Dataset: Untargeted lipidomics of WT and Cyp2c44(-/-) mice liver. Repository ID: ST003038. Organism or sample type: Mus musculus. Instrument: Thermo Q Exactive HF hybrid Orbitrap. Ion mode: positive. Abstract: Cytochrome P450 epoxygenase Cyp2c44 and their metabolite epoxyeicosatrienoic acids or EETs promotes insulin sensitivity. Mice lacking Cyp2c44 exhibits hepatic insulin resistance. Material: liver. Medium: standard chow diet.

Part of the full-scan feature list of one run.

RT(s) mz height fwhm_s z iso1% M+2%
390 772.5140 7.1e6 5 1 48 19
390 790.5235 6.1e6 4 1 48 21
390 810.4924 6.0e6 4 1 53 -
390 826.5248 5.3e6 6 1 50 -
390 962.5605 5.0e6 6 1 48 24
390 890.5784 4.2e6 5 1 52 -
390 369.2399 3.8e6 3 - - -
390 930.5705 3.8e6 5 1 52 26
390 760.4776 3.6e6 3 - - -
390 704.4505 3.2e6 6 1 61 -
390 748.5114 3.1e6 4 1 38 -
390 683.5449 3.0e6 3 1 65 -
390 884.5256 2.8e6 5 1 56 -
390 594.3769 2.4e6 5 - - -
390 285.2213 2.4e6 3 - - -
390 920.5145 2.4e6 4 - - -
390 836.5014 2.3e6 5 1 61 -
390 524.4666 2.3e6 5 - - -
390 433.3323 2.3e6 4 - - -
390 646.4075 2.3e6 3 - - -
390 500.4300 2.1e6 5 - - -
390 570.4735 2.0e6 4 - - -
390 339.2893 1.9e6 4 - - -
390 428.3364 1.9e6 3 - - -
390 670.4078 1.9e6 5 - - -
390 572.4886 1.9e6 7 - - -
390 460.3642 1.8e6 6 - - -
390 479.4096 1.7e6 9 - - -
390 698.5215 1.6e6 6 - - -
390 758.4975 1.6e6 4 - - -
390 540.4617 1.6e6 6 - - -
390 370.2776 1.6e6 3 - - -
390 506.4192 1.5e6 5 - - -
390 730.4663 1.5e6 6 - - -
390 598.5050 1.5e6 6 - - -
390 486.4138 1.5e6 6 - - -
390 512.4302 1.4e6 5 - - -
390 370.2945 1.4e6 3 - - -
390 718.4661 1.4e6 4 - - -
390 708.4193 1.3e6 3 - - -
390 628.5157 1.3e6 6 - - -
390 680.5106 1.3e6 7 - - -
390 609.3612 1.3e6 7 - - -
390 626.5000 1.3e6 7 - - -
390 420.2582 1.2e6 6 - - -
390 612.5206 1.2e6 52 - - -
390 586.5051 1.1e6 4 - - -
390 467.4102 1.1e6 7 - - -
390 496.4351 1.1e6 7 - - -
390 886.5064 1.1e6 5 - - -
390 436.2538 1.1e6 16 - - -
390 519.4020 1.0e6 4 - - -
390 526.4463 1.0e6 8 - - -
390 439.3778 9.9e5 4 - - -
390 558.4732 9.9e5 5 - - -
391 786.5300 9.9e6 4 1 50 -
391 828.5026 7.8e6 5 1 49 -
391 450.3575 6.4e6 3 - - -
391 592.3975 5.7e6 4 1 36 -
391 934.5304 5.6e6 4 1 48 20
391 632.3937 3.4e6 3 - - -
391 496.3574 3.2e6 4 1 33 -
391 744.4818 2.6e6 6 1 42 -
391 770.4983 2.0e6 5 - - -
391 481.4251 2.0e6 15 - - -
391 818.5343 2.0e6 3 - - -
391 465.3183 2.0e6 6 - - -
391 780.5196 1.8e6 4 - - -
391 472.3632 1.7e6 4 - - -
391 384.3834 1.7e6 4 - - -
391 834.4903 1.6e6 4 - - -
391 728.4482 1.6e6 5 - - -
391 458.4201 1.5e6 6 - - -
391 446.3479 1.2e6 4 - - -
391 746.4970 1.2e6 5 - - -
391 490.3740 1.1e6 3 - - -
392 672.4224 5.6e6 4 1 36 -
392 620.4111 5.4e6 6 1 36 -
392 710.4636 4.7e6 3 - - -
392 752.4885 2.9e6 3 - - -
392 455.3131 2.4e6 3 - - -
392 503.4072 2.3e6 5 - - -
392 822.5294 2.2e6 3 - - -
392 353.1571 1.9e6 5 - - -
392 341.1571 1.7e6 6 - - -
392 397.1831 1.7e6 6 - - -
392 339.1414 1.5e6 5 - - -
392 466.3524 1.5e6 6 - - -
392 924.5205 1.3e6 6 - - -
392 482.4296 1.3e6 3 - - -
392 381.1886 1.2e6 5 - - -
392 385.1835 1.1e6 5 - - -
392 920.5604 1.1e6 6 - - -
392 399.1997 1.1e6 5 - - -
392 297.1311 1.0e6 5 - - -
392 369.1517 9.9e5 4 - - -
393 876.5371 7.4e6 8 1 53 -
393 892.5337 3.4e6 8 1 49 -
393 433.2928 2.4e6 4 - - -
393 369.2978 2.2e6 3 - - -
393 698.4377 2.0e6 4 - - -
393 508.3754 2.0e6 7 - - -
393 295.1153 1.8e6 5 - - -
393 217.0182 1.7e6 3 - - -
393 654.3766 1.6e6 4 - - -
393 728.4842 4.0e6 9 1 41 -
394 439.3054 8.4e6 4 1 27 -
394 411.3106 8.4e6 4 1 24 -
394 608.3573 3.5e6 8 - - -
394 454.4250 9.7e5 7 - - -
395 341.3050 5.0e6 14 1 23 -
395 480.3818 4.6e6 5 1 29 -
395 358.3317 3.7e6 7 1 22 -
395 526.4104 1.3e6 8 1 32 -
396 387.3217 4.9e6 4 - - -
396 228.1960 2.7e6 4 - - -
396 594.3771 2.7e6 5 1 35 -
396 622.3733 2.3e6 6 1 35 -
396 370.2951 2.0e6 4 - - -
396 244.1909 1.4e6 4 - - -
396 334.2743 1.3e6 4 - - -
396 451.4145 9.6e5 21 - - -
397 688.4564 1.0e7 4 1 38 -
397 664.4566 5.4e6 5 1 32 -
397 738.4722 4.5e6 5 1 42 -
397 632.3936 3.0e6 6 1 37 -
397 484.4356 2.6e6 8 1 31 -
397 684.4256 2.3e6 6 1 41 -
397 572.3952 1.5e6 4 - - -
397 646.4087 1.2e6 4 - - -
398 441.3032 5.7e6 4 1 27 -
398 776.5096 3.2e6 5 1 46 -
398 710.4373 1.8e6 5 1 37 -
398 404.3157 1.4e6 4 - - -
398 340.3938 1.2e6 4 - - -
398 968.5726 1.1e6 11 1 52 -
399 473.2813 8.1e6 4 1 29 -
399 498.4513 8.0e6 13 1 35 -
399 700.4563 7.9e6 4 1 43 10
399 850.5230 4.3e6 4 1 48 -
399 722.4382 1.5e6 4 - - -
399 674.4917 1.4e6 4 - - -
399 412.3418 1.0e6 4 - - -
399 1000.5606 1.0e6 14 1 54 -
399 798.4942 9.8e5 6 - - -
400 796.5141 1.0e7 8 - - -
400 774.5302 5.7e6 7 1 46 -
400 470.2453 3.7e6 5 1 35 -
400 453.2189 2.8e6 4 1 29 -
400 454.3886 2.8e6 4 - - -
401 508.4124 6.3e6 4 1 33 -
401 435.4193 3.3e6 4 1 33 -
401 453.4301 2.5e6 4 - - -
401 442.3524 2.4e6 4 - - -
401 474.3128 2.0e6 4 - - -
401 844.5728 2.0e6 9 1 46 -
401 381.3727 1.4e6 5 - - -
401 994.5507 1.0e6 11 1 64 -
402 690.4712 2.0e6 6 1 37 -
403 532.3733 6.1e6 5 1 28 -
403 576.3427 3.7e6 4 - - -
403 756.4828 3.5e6 8 1 45 -
403 528.4622 2.3e6 11 1 36 -
403 430.3314 1.8e6 4 - - -
403 536.4077 1.7e6 4 - - -
403 870.5885 1.6e6 7 1 50 -
403 646.4091 2.9e6 4 - - -
403 776.5455 2.5e6 6 1 39 -
403 822.5268 1.6e6 9 1 49 -
404 466.3290 9.5e6 6 1 26 -
404 678.4715 9.1e6 5 1 38 11
404 474.3786 5.3e6 5 1 27 -
404 419.3517 2.1e6 4 - - -
404 568.4938 1.9e6 13 1 34 -
404 734.4623 1.6e6 5 1 40 -
404 856.5356 1.1e6 8 - - -
405 670.4236 1.9e6 4 - - -
405 786.4940 1.9e6 7 1 45 -
405 438.3343 1.5e6 5 - - -
406 468.4407 8.3e6 7 1 32 -
406 517.3667 3.0e6 4 - - -
406 714.4725 2.7e6 7 1 39 -
406 480.4407 2.6e6 5 1 37 -
406 335.2708 1.5e6 12 - - -
407 393.3726 9.8e6 6 1 29 -
407 310.2741 1.9e6 5 - - -
407 293.2476 1.2e6 5 - - -
407 353.3415 9.6e5 21 - - -
408 796.5511 2.8e6 11 1 51 -
408 543.3823 2.2e6 4 1 39 -
408 584.5251 1.7e6 8 1 40 -
408 423.3103 1.6e6 5 - - -
408 370.3314 1.4e6 4 - - -
408 510.4874 1.1e6 13 1 36 -
408 663.4182 9.7e5 4 - - -
409 468.3446 8.9e6 5 1 27 15
409 426.3575 7.0e6 5 - - -
409 766.5037 4.4e6 4 1 40 -
409 762.4936 3.4e6 4 - - -
409 391.3206 2.8e6 4 - - -
409 834.5316 2.6e6 6 1 52 -
409 410.3256 1.3e6 4 - - -
410 482.4198 8.2e6 5 1 32 -
410 468.4042 6.1e6 4 1 32 -
410 424.4146 3.5e6 4 1 30 -
410 494.4199 3.1e6 4 1 34 -
410 818.5534 2.9e6 4 1 53 -
410 447.3079 2.8e6 4 1 28 -
410 716.4873 1.7e6 5 1 41 -
410 432.3317 1.3e6 5 1 42 -
410 726.4726 1.2e6 8 - - -
410 463.2819 1.1e6 5 - - -
411 486.4512 4.7e6 8 1 30 -
411 508.4832 3.8e6 5 1 34 -
411 455.3364 1.0e6 7 - - -
412 360.2896 6.0e6 5 1 25 -
412 409.3311 4.0e6 5 - - -
412 343.2632 1.9e6 4 - - -
412 950.5613 1.7e6 6 1 48 -
412 538.4821 1.5e6 6 - - -
413 458.3472 3.4e6 11 1 25 -
413 580.4575 3.2e6 3 - - -
413 708.5181 3.1e6 4 1 43 -
413 672.4251 1.7e6 4 - - -
413 363.2892 1.6e6 4 - - -
413 494.3965 1.5e6 4 - - -
413 836.6000 1.2e6 8 1 46 -
413 488.3939 9.7e5 6 - - -
414 423.3830 2.0e6 7 1 26 -
414 676.4559 1.4e6 4 1 53 -
415 870.5505 1.0e7 6 1 51 -
415 728.4864 4.6e6 4 1 47 -
415 930.5705 2.3e6 13 1 60 26
415 861.5458 1.6e6 5 - - -
415 816.5385 1.3e6 9 1 47 -
416 472.3627 5.6e6 4 1 31 -
416 778.5034 4.9e6 5 1 50 -
416 446.3472 2.1e6 5 - - -
416 782.4983 1.3e6 21 - - -
417 284.2946 5.2e6 4 - - -
417 328.3209 3.5e6 4 - - -
417 463.4140 2.8e6 8 1 37 -
417 832.5304 2.0e6 7 1 59 -
418 465.4296 4.3e6 4 1 35 -
418 594.4130 4.1e6 3 1 37 -
418 888.5207 1.0e6 21 1 58 -
418 500.4669 1.0e6 21 - - -
418 496.4362 1.6e6 5 - - -
418 952.5769 1.4e6 11 1 53 -
418 790.6283 1.1e6 8 - - -
419 591.4617 5.8e6 4 1 41 -
419 440.3188 1.8e6 4 - - -
419 666.4704 1.7e6 4 - - -
420 425.3259 9.8e6 4 1 31 -
420 447.2867 5.6e6 5 1 26 -
420 463.2815 4.7e6 3 - - -
420 500.4306 2.4e6 8 1 43 -
420 607.4545 1.7e6 5 1 44 -
420 670.4533 1.3e6 20 - - -
420 408.3189 1.2e6 12 - - -
421 455.3338 8.2e6 3 1 25 16
421 844.5476 5.0e6 6 1 42 -
421 484.3625 3.3e6 5 1 30 -
421 740.4876 2.7e6 6 1 40 -
421 868.5330 2.4e6 9 1 52 -
421 924.5960 2.2e6 3 - - -
421 433.3519 2.1e6 3 - - -
421 415.3414 2.0e6 3 - - -
421 474.3428 1.3e6 6 - - -
421 792.5201 1.3e6 4 - - -
421 582.4737 1.3e6 8 - - -
421 636.4233 1.2e6 10 - - -
421 626.5367 1.0e6 30 - - -
421 516.4609 9.6e5 10 - - -
422 440.3360 9.0e6 4 1 31 -
422 794.5340 4.2e6 8 - - -
422 848.5751 3.9e6 15 - - -
422 686.4405 3.9e6 3 1 36 -
422 468.3676 3.7e6 5 1 30 -
422 502.4097 3.5e6 6 1 37 -
422 886.5532 2.6e6 5 1 64 -
422 632.4284 2.4e6 4 1 34 -
422 621.4742 2.2e6 6 - - -
422 423.3088 2.0e6 6 - - -
422 650.4402 2.0e6 5 1 36 -
422 556.4938 1.9e6 18 - - -
422 664.5154 1.7e6 12 1 39 -
422 746.5325 1.5e6 5 - - -
422 445.2919 1.3e6 4 - - -
422 417.3357 1.3e6 5 - - -
422 452.3497 1.3e6 3 - - -
422 435.3462 1.3e6 9 - - -
422 500.3950 1.2e6 11 - - -
422 465.3187 1.1e6 3 - - -
422 698.4844 1.0e6 11 - - -
422 776.4871 1.0e6 6 - - -
422 872.5644 6.8e6 8 1 47 -
422 608.4292 5.0e6 4 1 35 -
422 512.4663 4.6e6 6 1 38 -
422 706.5010 4.1e6 4 1 38 -
422 850.5279 3.1e6 7 1 58 -
422 795.5001 2.8e6 7 - - -
422 495.4402 2.7e6 7 - - -
422 864.5260 2.5e6 15 1 43 -
422 524.4062 2.0e6 4 - - -
422 742.5029 1.7e6 6 - - -
422 383.3149 1.6e6 5 - - -
422 512.3942 1.2e6 4 - - -
422 517.4215 1.1e6 6 - - -
423 590.3582 8.3e6 4 1 34 -
423 600.3996 3.9e6 4 1 34 -
423 1103.7969 3.3e6 3 1 76 -
423 802.4996 3.2e6 7 1 47 -
423 418.3524 2.7e6 5 1 31 -
423 1341.9511 2.2e6 3 - - -
424 754.5033 6.4e6 5 1 45 -
424 804.5151 5.6e6 7 1 48 -
424 409.2922 3.7e6 4 - - -
424 404.3364 2.3e6 4 - - -
425 902.5398 6.8e6 5 1 54 -
425 764.5229 3.7e6 7 1 55 -
425 834.5289 3.6e6 8 1 51 -
425 528.4250 3.2e6 6 1 31 -
425 490.4014 3.0e6 4 1 38 -
425 826.4962 2.4e6 4 - - -
425 690.4708 2.2e6 5 - - -
425 730.4991 1.2e6 12 - - -
425 898.5811 9.6e6 7 1 50 23
425 746.4976 6.8e6 3 1 41 -
425 806.5332 6.4e6 5 1 54 -
425 474.3783 5.6e6 13 1 29 -
425 906.5719 5.5e6 17 1 50 27
425 794.4968 5.1e6 7 - - -
425 654.4584 4.5e6 17 1 46 -
425 876.5361 3.9e6 5 1 53 -
425 622.5051 3.7e6 6 - - -
425 442.4247 3.6e6 11 1 31 -
425 552.3623 3.3e6 5 1 49 -
425 425.3983 2.9e6 11 - - -
425 688.4578 2.7e6 4 1 51 -
425 589.4461 2.5e6 13 1 41 -
425 770.4976 2.0e6 6 - - -
425 638.3386 1.9e6 3 - - -
425 904.5579 1.9e6 8 - - -
425 714.5323 1.9e6 8 1 47 -
425 754.4662 1.8e6 13 1 40 -
425 758.4974 1.7e6 13 - - -
425 384.3946 1.7e6 8 - - -
425 336.2896 1.7e6 5 - - -
425 496.3389 1.6e6 7 - - -
425 732.4830 1.6e6 5 - - -
425 818.5513 1.6e6 5 1 68 -
425 841.5427 1.5e6 6 - - -
425 614.5364 1.3e6 14 - - -
425 660.5410 1.3e6 3 - - -
425 652.4435 1.2e6 11 - - -
425 457.3521 1.1e6 6 - - -
425 594.4362 1.1e6 9 - - -
425 605.4779 1.1e6 6 - - -
425 698.5577 9.6e5 9 - - -
426 878.5425 9.6e6 10 1 51 -
426 818.5894 8.4e6 9 1 35 -
426 524.3706 8.3e6 7 1 28 9
426 413.3259 6.5e6 5 1 29 -
426 866.5899 6.1e6 8 1 43 -
426 407.3153 3.9e6 12 - - -
426 704.4866 3.5e6 4 - - -
426 472.3629 3.4e6 5 1 33 -
426 310.3103 3.0e6 3 - - -
426 479.3336 2.7e6 8 - - -
426 818.4962 2.2e6 3 - - -
426 744.5185 2.0e6 4 - - -
426 728.4866 2.0e6 7 - - -
426 897.5679 1.8e6 9 - - -
426 466.3347 1.8e6 3 - - -
426 566.5138 1.7e6 8 - - -
426 562.4317 1.6e6 3 - - -
426 300.2896 1.5e6 6 - - -
426 613.4464 1.5e6 11 - - -
426 643.4199 1.4e6 8 - - -
426 643.4569 1.4e6 8 - - -
426 631.4193 1.3e6 5 - - -
426 300.9876 1.3e6 8 - - -
426 395.2769 1.2e6 4 - - -
426 684.5419 1.2e6 9 - - -
426 486.3793 1.2e6 14 - - -
426 868.6112 1.1e6 9 - - -
426 962.5608 1.1e6 9 - - -
426 521.4557 1.0e6 11 - - -
426 702.4743 1.0e6 7 - - -
426 640.5513 1.0e6 21 - - -
426 587.4301 1.0e6 9 - - -
426 676.4557 9.7e5 7 - - -
426 778.5415 9.6e5 5 - - -
427 826.5600 9.5e6 5 1 52 23
427 435.3076 8.1e6 4 1 24 -
427 445.2709 7.4e6 3 - - -
427 583.4142 6.6e6 3 1 41 -
427 822.5282 5.7e6 11 1 54 -
427 824.5430 4.4e6 13 1 54 -
